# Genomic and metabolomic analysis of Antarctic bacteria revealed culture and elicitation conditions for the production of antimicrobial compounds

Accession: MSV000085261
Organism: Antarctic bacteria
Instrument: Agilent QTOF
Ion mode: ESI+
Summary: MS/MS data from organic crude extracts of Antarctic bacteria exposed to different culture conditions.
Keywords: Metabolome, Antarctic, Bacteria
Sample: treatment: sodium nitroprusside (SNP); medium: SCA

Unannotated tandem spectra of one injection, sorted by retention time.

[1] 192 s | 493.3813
strong (>30%): 161.0964 215.0906 86.0639 216.0864 209.1145 381.3052 219.1710 270.3026
medium (5-30%): 240.1655 352.2857 460.4471
weak (<5%): 383.1659

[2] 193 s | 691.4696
strong (>30%): 691.4681 435.2341 436.2418 255.1586
medium (5-30%): 237.1076 613.5084 565.4435 119.0866 275.2398 117.0960 252.1730 548.5511 635.3544
weak (<5%): 536.3585

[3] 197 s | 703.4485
strong (>30%): 703.4557

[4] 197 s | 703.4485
strong (>30%): 703.4553

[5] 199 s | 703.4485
strong (>30%): 703.4543
weak (<5%): 703.8361 703.5986 702.1487 703.8998 703.3037

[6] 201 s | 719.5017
strong (>30%): 719.5045 435.2355
medium (5-30%): 436.2425 453.2506 57.0687 327.7478 86.0984 177.1100 454.2362
weak (<5%): 261.1642 317.1745 221.1160 397.2751 203.1361

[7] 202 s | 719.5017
strong (>30%): 435.2361
medium (5-30%): 436.2387 453.2495 454.2401 193.1206
weak (<5%): 397.2725 437.2384 380.1721 438.2475 221.1163 347.2924 719.4974 407.2310 649.4911

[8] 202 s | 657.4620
strong (>30%): 657.4691
weak (<5%): 317.1820 601.3959 81.0695 602.4465 639.4579

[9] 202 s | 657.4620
strong (>30%): 657.4688
weak (<5%): 317.1778 601.3945 195.1348 341.2953 123.0794 318.1638 335.2653 487.2086 206.7895 151.0931 119.0878 553.0118 545.3735

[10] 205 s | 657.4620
strong (>30%): 657.4662
medium (5-30%): 651.9746 113.0952 71.0882
weak (<5%): 59.0522 650.4641 420.0256 307.2627 322.7334 177.1049 603.3246 613.5240

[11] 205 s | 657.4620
strong (>30%): 657.4688
medium (5-30%): 307.2603 175.1273 173.0879 57.0708 59.0520 89.0571 474.3311 293.7201 359.1201 513.3772 301.2876 223.0694 289.1663

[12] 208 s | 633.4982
strong (>30%): 633.5042
medium (5-30%): 89.0593 117.0905
weak (<5%): 74.0935 433.3114 473.4260 85.1001 87.0996 87.0445 387.3116 211.1828 321.2330 309.3174 579.4442

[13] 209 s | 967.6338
strong (>30%): 967.6423
weak (<5%): 711.3893 711.4207 712.3979 431.8315 657.4740 600.6743 962.7315 815.7207 878.9905 952.0025

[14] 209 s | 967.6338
strong (>30%): 711.4064 712.4075
medium (5-30%): 967.6462 713.4075 177.1123 729.4000 87.0419 658.4770
weak (<5%): 59.0480 71.0864 155.0972 175.1329 729.4277 131.0678

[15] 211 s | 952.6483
strong (>30%): 952.6519
medium (5-30%): 696.4072
weak (<5%): 696.4589 695.4208 912.1033 524.9524 626.4435 728.4094 897.2292 697.3998 950.1229 844.9604 697.6920 766.5992

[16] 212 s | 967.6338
strong (>30%): 967.6462
medium (5-30%): 711.4084
weak (<5%): 712.4128 123.1133 313.7224 927.1891 899.3721 780.7661 697.4563 627.3370 735.4623 839.6180 710.0120 965.2856

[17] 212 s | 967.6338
strong (>30%): 967.6469 711.4037
medium (5-30%): 712.3965 712.4246
weak (<5%): 729.4134 466.8355 713.4116 697.4008 696.4014 671.4034 714.4047 708.9438 354.3393 961.8295

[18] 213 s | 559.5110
strong (>30%): 559.5167
weak (<5%): 87.0436

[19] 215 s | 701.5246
strong (>30%): 701.5267 127.0711 228.1545
medium (5-30%): 73.0617 138.0710 687.4132 57.0656 267.2076 129.9922 299.1424 121.0992 57.0351 207.1109 67.0518

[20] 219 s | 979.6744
strong (>30%): 979.6865
medium (5-30%): 695.4045
weak (<5%): 696.4271 219.1810

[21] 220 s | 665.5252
strong (>30%): 665.5336
weak (<5%): 384.2556 566.4172 215.1050 609.4086

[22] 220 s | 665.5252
strong (>30%): 665.5328
weak (<5%): 297.2797 309.2739 271.7975

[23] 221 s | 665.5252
strong (>30%): 665.5292 609.3943 553.3274
medium (5-30%): 552.3286 610.4044 608.3913 496.2585 495.2506 384.1413 497.2700
weak (<5%): 328.0772 495.2874 611.4189 496.2976

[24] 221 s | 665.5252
strong (>30%): 665.5314 497.2689 441.2126 496.2663 440.2081
medium (5-30%): 553.3342 384.1440 384.1606 58.0722 439.1973 498.2697 552.3268 385.1527 495.2566

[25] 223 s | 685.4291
strong (>30%): 685.4377
weak (<5%): 685.7125

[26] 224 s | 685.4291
strong (>30%): 685.4387
weak (<5%): 670.8168

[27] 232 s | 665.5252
strong (>30%): 665.5323
weak (<5%): 609.3827 177.1193 400.1490 610.4003 497.2668 553.3241 607.5835 170.9567 661.9672 624.1963 611.0488

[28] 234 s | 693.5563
strong (>30%): 693.5654
weak (<5%): 357.0457 191.1786 691.1683

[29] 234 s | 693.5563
strong (>30%): 693.5609
weak (<5%): 534.4313 341.2249 496.1244 429.0559 221.0816 678.6172

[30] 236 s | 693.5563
strong (>30%): 693.5645
weak (<5%): 635.3033 689.2280

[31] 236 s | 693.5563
strong (>30%): 693.5657
weak (<5%): 320.3175 637.3974 367.1259

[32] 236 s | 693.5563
strong (>30%): 693.5645
weak (<5%): 363.1625 60.0558 138.1331 219.1244 197.2264 221.0906 526.5309 496.3039 242.2794 253.1079 199.1479
